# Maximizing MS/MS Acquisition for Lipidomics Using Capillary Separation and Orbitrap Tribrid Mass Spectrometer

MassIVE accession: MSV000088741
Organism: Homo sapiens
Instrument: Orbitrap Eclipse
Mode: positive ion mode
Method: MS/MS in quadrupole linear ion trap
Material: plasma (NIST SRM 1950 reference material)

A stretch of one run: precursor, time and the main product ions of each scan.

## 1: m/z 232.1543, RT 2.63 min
99.062 | 999
123.097 | 948
95.025 | 911
203.934 | 846
100.020 | 837
101.890 | 792
54.915 | 757
194.053 | 630
104.986 | 608
128.961 | 544
137.053 | 497
56.971 | 424
90.967 | 423
161.193 | 410
133.087 | 395
229.917 | 376
68.900 | 357
97.029 | 302
141.054 | 297
190.936 | 293
73.017 | 268
213.951 | 268

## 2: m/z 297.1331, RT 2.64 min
227.054 | 999
225.093 | 293
73.068 | 239
91.039 | 238
54.944 | 164
229.009 | 154
225.953 | 146
281.097 | 113
57.009 | 109
81.008 | 106
283.207 | 88
93.016 | 72
75.087 | 71
110.980 | 58
83.057 | 55
71.001 | 54
68.949 | 51
84.963 | 45
123.113 | 40
279.065 | 40
109.113 | 38
95.107 | 38

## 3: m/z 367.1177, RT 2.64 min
244.018 | 999
58.958 | 548
225.881 | 320
226.239 | 227
348.748 | 139
56.917 | 134
243.159 | 123
97.064 | 122
114.924 | 118
279.138 | 107
309.350 | 103
330.976 | 90
321.132 | 90
349.190 | 89
229.824 | 80
187.092 | 79
307.007 | 73
194.963 | 72
98.985 | 68
240.086 | 63
80.888 | 63
291.042 | 61

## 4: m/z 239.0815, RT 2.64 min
221.089 | 999
91.089 | 496
73.099 | 330
44.952 | 279
105.049 | 266
89.103 | 262
123.030 | 190
56.941 | 140
95.085 | 97
81.072 | 85
133.135 | 81
193.017 | 76
85.079 | 70
97.072 | 68
83.065 | 66
58.988 | 63
109.066 | 62
163.095 | 61
210.949 | 60
148.964 | 59
197.063 | 57
119.086 | 55

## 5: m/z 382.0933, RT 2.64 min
382.090 | 999
240.976 | 642
57.047 | 333
100.945 | 295
58.904 | 286
197.024 | 281
293.185 | 271
86.873 | 248
364.202 | 227
277.248 | 212
335.718 | 209
290.165 | 192
326.806 | 180
275.184 | 177
326.122 | 170
147.011 | 161
218.843 | 155
142.133 | 147
359.052 | 142
242.136 | 140
258.928 | 137
223.847 | 137

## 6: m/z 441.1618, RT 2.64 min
99.038 | 999
58.889 | 504
353.138 | 434
99.972 | 270
352.824 | 230
117.019 | 162
424.125 | 156
184.119 | 143
301.011 | 125
260.127 | 125
175.215 | 118
247.247 | 111
373.976 | 106
352.146 | 105
335.307 | 99
354.060 | 92
337.322 | 90
423.499 | 90
202.181 | 84
101.040 | 82
284.934 | 82
396.092 | 78

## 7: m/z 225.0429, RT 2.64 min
54.982 | 999
83.033 | 497
72.957 | 197
209.054 | 102
123.000 | 53
109.031 | 51
68.968 | 51
56.946 | 50
94.981 | 46
107.040 | 46
135.066 | 44
81.078 | 43
121.043 | 38
93.110 | 35
149.167 | 30
97.108 | 28
111.027 | 28
84.978 | 26
181.029 | 22
125.124 | 21

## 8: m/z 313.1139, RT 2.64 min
91.021 | 999
92.088 | 566
149.018 | 418
225.118 | 342
149.960 | 301
54.911 | 280
81.027 | 179
225.982 | 65
57.022 | 49
99.004 | 36
153.009 | 22

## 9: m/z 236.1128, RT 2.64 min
219.059 | 999
141.057 | 547
95.018 | 404
57.010 | 203
180.147 | 189
76.885 | 93
57.916 | 79
55.998 | 62
104.020 | 62
105.076 | 60
178.979 | 52
58.969 | 34
133.087 | 31
42.953 | 31
44.947 | 27
218.143 | 21

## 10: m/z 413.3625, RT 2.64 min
301.096 | 999
71.019 | 498
129.104 | 478
188.993 | 386
110.984 | 352
101.037 | 339
268.723 | 314
170.896 | 298
85.117 | 296
200.236 | 261
291.801 | 251
57.034 | 224
395.341 | 223
100.086 | 200
384.978 | 185
275.170 | 178
181.052 | 177
224.930 | 165
327.737 | 161
146.879 | 160
251.301 | 152
237.139 | 135

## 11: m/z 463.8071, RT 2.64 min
360.967 | 999
431.046 | 561
73.024 | 223
342.909 | 216
407.677 | 147
358.841 | 137
359.883 | 129
359.161 | 118
443.886 | 108
223.055 | 106
425.773 | 101
90.977 | 98
334.805 | 97
445.942 | 85
149.009 | 81
210.046 | 72
361.424 | 68
167.006 | 60
408.179 | 55
113.980 | 53
80.888 | 53
357.056 | 53

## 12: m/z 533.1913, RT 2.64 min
240.057 | 999
221.103 | 841
225.048 | 821
239.239 | 608
222.199 | 506
298.991 | 383
299.998 | 373
149.053 | 283
238.769 | 278
226.033 | 264
91.040 | 207
226.955 | 160
388.394 | 158
167.012 | 155
369.964 | 147
73.014 | 134
150.067 | 128
393.369 | 125
227.896 | 125
516.325 | 120
296.297 | 105
399.068 | 100

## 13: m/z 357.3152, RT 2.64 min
73.007 | 999
287.150 | 842
91.060 | 798
285.142 | 361
286.757 | 324
93.011 | 249
270.766 | 243
271.162 | 239
114.887 | 223
324.852 | 174
75.057 | 164
99.130 | 148
71.071 | 138
283.189 | 131
269.050 | 123
216.998 | 120
56.945 | 120
177.031 | 105
339.217 | 96
228.149 | 93
327.259 | 93
62.884 | 93

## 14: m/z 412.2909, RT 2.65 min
100.094 | 999
384.095 | 551
86.896 | 478
331.776 | 420
56.973 | 403
325.086 | 318
210.132 | 295
359.224 | 281
70.928 | 277
369.953 | 259
327.762 | 225
181.120 | 217
175.082 | 201
394.140 | 198
205.020 | 182
320.706 | 180
164.074 | 168
276.325 | 167
116.887 | 162
245.083 | 159
270.822 | 157
296.810 | 156

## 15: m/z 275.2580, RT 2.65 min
257.128 | 999
57.012 | 862
109.102 | 852
97.047 | 777
105.084 | 695
215.123 | 542
149.054 | 503
121.120 | 495
177.183 | 483
205.068 | 460
107.017 | 434
219.195 | 387
217.146 | 387
233.158 | 376
136.848 | 367
123.167 | 358
191.211 | 350
200.902 | 349
110.983 | 347
133.112 | 334
211.132 | 324
87.051 | 301

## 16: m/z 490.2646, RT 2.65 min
99.027 | 999
91.045 | 603
449.181 | 507
420.138 | 498
357.240 | 485
462.039 | 468
99.939 | 462
288.777 | 437
472.125 | 398
427.722 | 340
210.137 | 332
337.073 | 301
353.321 | 297
81.018 | 297
227.081 | 291
416.289 | 288
115.144 | 278
150.079 | 278
476.292 | 274
244.242 | 272
296.829 | 270
85.060 | 269

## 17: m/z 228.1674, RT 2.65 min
54.968 | 999
56.042 | 398
84.121 | 353
83.015 | 326
95.110 | 261
59.890 | 240
57.022 | 195
72.966 | 187
210.245 | 154
108.986 | 146
124.032 | 121
200.006 | 106
120.987 | 105
150.009 | 104
84.974 | 93
110.061 | 89
67.003 | 89
209.863 | 82
150.931 | 77
154.144 | 76
110.980 | 70
69.045 | 65

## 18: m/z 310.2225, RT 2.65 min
240.082 | 999
222.150 | 967
220.986 | 475
226.053 | 445
224.996 | 371
239.145 | 329
72.977 | 287
91.004 | 238
92.080 | 140
56.997 | 122
226.888 | 115
276.113 | 73
68.983 | 58
83.098 | 56
227.939 | 53
74.018 | 46
109.027 | 36
295.187 | 34
250.011 | 34
183.209 | 33
252.215 | 33
164.015 | 31

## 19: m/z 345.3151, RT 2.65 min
222.022 | 999
203.948 | 454
109.077 | 362
216.993 | 309
57.010 | 304
177.066 | 277
98.976 | 265
202.987 | 234
327.282 | 174
95.097 | 164
154.986 | 162
326.921 | 154
229.031 | 134
68.895 | 132
275.116 | 132
299.131 | 132
283.323 | 131
256.256 | 111
287.221 | 110
317.244 | 110
149.195 | 110
125.088 | 110

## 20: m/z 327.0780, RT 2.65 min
98.977 | 999
174.920 | 107
222.064 | 89
240.079 | 75
221.087 | 71
176.861 | 39
226.040 | 35
187.106 | 28
224.966 | 26
269.102 | 22
311.105 | 20

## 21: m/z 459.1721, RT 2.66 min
239.119 | 999
226.034 | 777
299.986 | 728
240.053 | 625
148.954 | 592
167.000 | 551
298.945 | 519
222.155 | 458
224.875 | 427
167.930 | 339
73.061 | 272
296.101 | 250
225.240 | 249
221.112 | 228
369.858 | 194
149.996 | 191
91.081 | 175
227.002 | 121
280.955 | 109
220.746 | 97
185.079 | 79
283.228 | 79

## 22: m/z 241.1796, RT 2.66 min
196.939 | 999
156.858 | 376
213.063 | 319
159.005 | 230
86.065 | 214
68.924 | 187
223.255 | 176
56.978 | 172
54.988 | 170
215.010 | 151
222.944 | 148
83.023 | 147
95.059 | 122
109.104 | 111
93.030 | 107
81.095 | 103
107.120 | 88
199.117 | 88
120.996 | 87
113.950 | 81
141.045 | 80
97.013 | 76

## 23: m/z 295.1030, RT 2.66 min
228.097 | 999
99.054 | 506
226.030 | 482
227.025 | 478
54.972 | 354
72.997 | 296
73.949 | 259
75.037 | 235
91.016 | 207
56.970 | 186
280.196 | 167
83.016 | 161
270.094 | 155
229.890 | 155
281.941 | 154
88.088 | 149
93.047 | 139
71.034 | 134
147.110 | 128
68.971 | 123
92.051 | 121
85.103 | 113

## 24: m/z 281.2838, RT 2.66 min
264.920 | 999
73.037 | 995
266.777 | 849
267.114 | 778
91.027 | 776
56.978 | 480
151.030 | 403
109.074 | 373
95.046 | 281
111.058 | 280
123.074 | 251
70.893 | 233
148.923 | 222
68.935 | 210
229.033 | 198
83.055 | 197
101.016 | 192
149.872 | 173
221.216 | 172
135.040 | 167
106.929 | 152
141.053 | 150

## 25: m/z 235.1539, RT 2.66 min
56.974 | 999
179.149 | 992
123.062 | 67
95.061 | 63
161.052 | 63
107.043 | 62
101.027 | 61
217.132 | 60
175.085 | 59
108.968 | 51
218.192 | 49
133.025 | 47
147.111 | 42
177.231 | 42
121.007 | 41
84.951 | 37
159.031 | 37
165.051 | 34
105.035 | 30
98.986 | 29
163.112 | 26
149.102 | 26

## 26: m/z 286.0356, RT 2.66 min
162.906 | 999
218.973 | 988
56.914 | 603
144.972 | 494
216.965 | 487
270.019 | 452
98.929 | 418
262.957 | 274
152.962 | 261
71.062 | 258
215.141 | 255
85.023 | 249
81.055 | 203
144.110 | 194
173.080 | 191
99.969 | 191
258.070 | 187
97.060 | 186
88.088 | 179
269.110 | 177
268.087 | 169
160.848 | 161

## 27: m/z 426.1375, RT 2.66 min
228.940 | 999
271.088 | 485
100.115 | 414
100.928 | 412
210.129 | 273
312.131 | 263
349.176 | 195
129.083 | 191
303.265 | 174
215.048 | 169
227.179 | 159
332.046 | 156
219.194 | 148
395.363 | 146
381.274 | 143
59.013 | 138
56.897 | 138
203.209 | 123
347.808 | 121
289.301 | 106
230.797 | 105
366.298 | 94

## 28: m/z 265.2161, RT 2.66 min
177.108 | 999
57.045 | 873
205.209 | 530
109.106 | 505
139.082 | 464
95.052 | 417
135.006 | 399
70.904 | 384
133.013 | 381
229.240 | 368
54.927 | 362
201.182 | 347
149.183 | 340
247.288 | 335
111.020 | 326
58.949 | 324
80.995 | 286
147.041 | 277
113.016 | 260
224.133 | 257
173.137 | 249
121.060 | 244

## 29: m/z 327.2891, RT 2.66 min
99.015 | 999
232.984 | 386
153.045 | 194
174.903 | 151
250.943 | 99
229.090 | 95
56.950 | 89
95.011 | 88
66.982 | 81
84.988 | 52
189.011 | 52
291.212 | 49
309.295 | 48
123.086 | 48
137.035 | 43
214.972 | 43
99.874 | 42
152.109 | 39
163.158 | 39
68.975 | 39
58.991 | 39
161.184 | 39

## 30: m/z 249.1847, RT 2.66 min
232.053 | 999
203.962 | 780
194.055 | 580
56.942 | 425
119.046 | 366
100.857 | 352
90.961 | 303
108.978 | 292
58.943 | 267
205.997 | 189
82.036 | 183
83.946 | 177
105.008 | 174
227.020 | 170
221.895 | 147
207.097 | 144
229.013 | 144
178.192 | 142
161.918 | 141
165.909 | 138
117.976 | 135
121.079 | 135
